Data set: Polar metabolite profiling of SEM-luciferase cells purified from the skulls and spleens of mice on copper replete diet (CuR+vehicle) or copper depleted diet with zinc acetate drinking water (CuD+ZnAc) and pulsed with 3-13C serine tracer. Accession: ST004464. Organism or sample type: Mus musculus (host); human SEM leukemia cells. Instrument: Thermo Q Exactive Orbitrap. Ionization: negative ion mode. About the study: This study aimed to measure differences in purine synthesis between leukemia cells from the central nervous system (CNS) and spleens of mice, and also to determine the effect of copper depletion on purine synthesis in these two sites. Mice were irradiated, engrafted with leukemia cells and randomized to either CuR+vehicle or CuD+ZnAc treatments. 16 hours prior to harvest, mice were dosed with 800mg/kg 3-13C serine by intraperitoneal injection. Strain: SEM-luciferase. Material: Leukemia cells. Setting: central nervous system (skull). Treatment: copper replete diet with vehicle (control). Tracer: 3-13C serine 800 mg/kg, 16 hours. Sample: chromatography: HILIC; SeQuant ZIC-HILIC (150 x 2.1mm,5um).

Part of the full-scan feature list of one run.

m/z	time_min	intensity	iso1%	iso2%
168.046	4.21	4.0e6	-	-
139.023	4.21	2.9e6	-	-
88.105	4.25	3.9e6	-	-
91.717	4.25	3.0e6	-	-
241.974	4.25	2.2e6	-	-
88.108	4.27	2.6e6	-	-
192.979	4.29	3.1e6	-	-
243.985	4.30	3.5e6	-	-
226.010	4.34	4.2e6	-	-
178.988	4.34	3.0e6	-	-
141.985	4.34	2.1e6	-	-
154.004	4.36	4.1e6	-	-
395.008	4.36	4.0e6	-	-
232.986	4.36	3.1e6	-	-
92.998	4.36	2.5e6	-	-
173.007	4.38	4.2e6	-	-
262.989	4.38	3.8e6	-	-
220.974	4.38	3.7e6	-	-
120.999	4.40	3.4e6	-	-
152.985	4.40	2.9e6	-	-
230.995	4.40	2.7e6	-	-
174.015	4.40	2.6e6	-	-
138.969	4.40	2.6e6	-	-
202.987	4.42	4.2e6	-	-
189.980	4.42	3.7e6	-	-
214.996	4.42	2.9e6	-	-
111.986	4.42	2.3e6	-	-
261.990	4.44	2.6e6	-	-
177.002	4.44	2.2e6	-	-
229.981	4.46	3.3e6	-	-
219.983	4.46	2.8e6	-	-
98.991	4.46	2.1e6	-	-
176.984	4.50	2.3e6	-	-
205.982	4.50	2.3e6	-	-
126.968	4.50	2.2e6	-	-
222.983	4.51	2.9e6	-	-
164.072	4.51	2.7e6	-	-
138.002	4.51	2.6e6	-	-
105.021	4.51	2.2e6	-	-
339.201	4.53	4.1e6	-	-
